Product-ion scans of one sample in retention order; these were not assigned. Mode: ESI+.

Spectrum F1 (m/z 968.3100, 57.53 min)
(429.1979, 100.0) (431.0574, 79.6) (356.0111, 70.9) (430.0648, 68.5) (355.1630, 68.5) (891.2888, 43.9) (505.1463, 40.5) (357.1138, 34.8) (890.6665, 32.9) (269.0440, 27.4) (905.1685, 27.1) (340.9936, 23.2) (445.1178, 20.8) (521.1238, 19.4) (373.1438, 18.9) (371.1513, 18.9) (280.9112, 18.6) (503.1342, 16.8)

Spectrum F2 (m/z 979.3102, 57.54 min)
(961.8326, 100.0) (712.2329, 91.9) (683.4681, 89.9) (669.3155, 70.7) (920.5829, 63.4) (380.2648, 52.5) (838.8169, 43.4) (484.3929, 42.0) (647.6276, 41.1) (685.4607, 40.4) (831.2040, 39.0) (604.0536, 38.8) (531.5387, 37.7) (588.1956, 35.4) (623.3161, 35.2) (772.3158, 35.2) (687.6591, 33.7) (767.8051, 33.7)

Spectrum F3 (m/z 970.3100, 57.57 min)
(431.1722, 100.0) (893.0554, 68.0) (357.1078, 55.7) (432.1462, 50.7) (356.0919, 41.6) (907.2880, 41.2) (433.1195, 30.2) (355.0266, 28.6) (430.1265, 23.7) (283.0776, 19.1) (429.1292, 17.8) (871.7441, 17.8) (343.0532, 17.4) (952.0024, 16.5) (447.1222, 13.7) (952.9082, 13.6) (318.1624, 13.2) (374.2412, 12.6)

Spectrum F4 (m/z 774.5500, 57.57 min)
(731.5084, 100.0) (184.0236, 29.6) (633.5710, 17.9) (651.5596, 8.0) (414.2657, 6.8) (237.0052, 6.8) (732.2301, 3.9) (390.2601, 3.7) (481.2288, 3.2)

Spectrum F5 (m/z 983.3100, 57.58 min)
(355.2793, 100.0) (948.0110, 91.9) (817.3467, 81.9) (890.0750, 76.4) (506.2609, 71.7) (598.1093, 65.9) (830.7351, 58.2) (505.3817, 57.4) (432.0977, 56.0) (924.3973, 55.7) (429.1596, 51.3) (920.8944, 48.3) (786.3741, 47.8) (281.0208, 45.7) (810.0450, 44.0) (504.2702, 42.6) (727.2972, 40.6) (641.2173, 39.6)

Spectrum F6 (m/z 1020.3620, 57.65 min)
(1001.8169, 100.0) (1002.7151, 97.7) (983.7811, 44.5) (668.0178, 43.9) (964.4403, 37.7) (836.6603, 37.7) (831.7109, 37.0) (909.5143, 36.4) (977.1362, 35.0) (985.5006, 32.6) (960.7098, 32.3) (941.8890, 32.0) (1003.8849, 31.1) (584.7491, 30.3) (785.2528, 29.9) (665.6030, 29.7) (695.4509, 29.6) (950.8530, 28.7)

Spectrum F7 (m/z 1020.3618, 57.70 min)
(1005.1815, 100.0) (963.0530, 43.7) (986.0106, 42.2) (1004.1660, 33.5) (914.7151, 31.7) (857.1501, 30.7) (923.9192, 30.1) (474.9315, 28.4) (995.0586, 28.4) (695.7002, 27.6) (930.8071, 27.1) (941.9332, 26.1) (992.1718, 26.1) (921.7512, 24.8) (565.7926, 24.0) (401.3468, 23.8) (713.2257, 22.9) (948.3148, 21.9)

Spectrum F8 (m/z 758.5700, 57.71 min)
(184.0267, 100.0) (698.5481, 42.4) (699.5455, 33.9) (617.5826, 33.3) (574.6202, 5.6) (660.6093, 5.5) (294.2899, 5.4) (697.5806, 5.0) (281.0391, 4.2) (503.1640, 4.2) (659.5907, 3.5) (575.5242, 3.3) (740.7610, 3.0)

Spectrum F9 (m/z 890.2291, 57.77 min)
(808.6093, 100.0) (830.3981, 34.9) (834.5604, 30.6) (672.3656, 30.4) (871.8326, 27.0) (183.9810, 23.2) (872.7344, 21.7) (705.6434, 19.2) (494.2585, 17.6) (579.0686, 14.6) (504.8217, 12.9) (854.6616, 11.4) (489.0330, 11.3) (653.1898, 10.7) (712.5000, 9.8) (831.6509, 9.7) (563.0950, 8.3) (815.6251, 7.6)

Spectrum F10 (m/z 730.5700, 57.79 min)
(589.6171, 100.0) (391.3044, 29.4) (392.3069, 29.4) (712.6216, 18.5) (390.3283, 17.7) (393.2966, 15.7) (365.2776, 15.4) (366.2972, 11.5) (394.3065, 11.0) (364.3046, 9.3) (340.3184, 6.8) (339.3027, 5.8) (590.2886, 4.2) (338.2772, 3.8) (341.3390, 3.7) (367.3404, 3.5) (184.0637, 2.9) (337.2775, 2.6)

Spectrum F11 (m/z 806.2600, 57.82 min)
(237.0791, 100.0) (239.0757, 28.0) (238.0796, 26.8) (184.0731, 16.7) (311.0977, 6.6) (163.0602, 3.2) (313.0952, 2.8) (312.0983, 2.7) (223.0638, 2.3)

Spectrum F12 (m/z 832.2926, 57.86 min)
(649.5152, 100.0) (184.0728, 76.7) (146.9816, 47.4) (237.0788, 28.5) (627.5347, 15.6) (355.0648, 7.6) (648.5699, 7.5) (375.0636, 5.6) (211.1296, 5.3) (809.8998, 5.2) (239.1006, 5.0) (258.8632, 5.0) (304.3452, 4.6) (807.5176, 4.4) (238.0128, 4.4) (188.1635, 4.4) (130.1196, 4.4) (220.8137, 4.4)

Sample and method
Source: Mus musculus
MS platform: LTQ Orbitrap Velos
Study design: Mouse lungs were collected after infection with wild-type H7N9 influenza virus, mutant H7N9 viruses or mock inoculum. Lipidomics was measured at 1, 2, 4 and 7 days post infection to follow the host lipid response over time.
This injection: method: lipidomics LC-MS/MS positive mode, LTQ Orbitrap Velos; time: 1 days; material: lung
Title: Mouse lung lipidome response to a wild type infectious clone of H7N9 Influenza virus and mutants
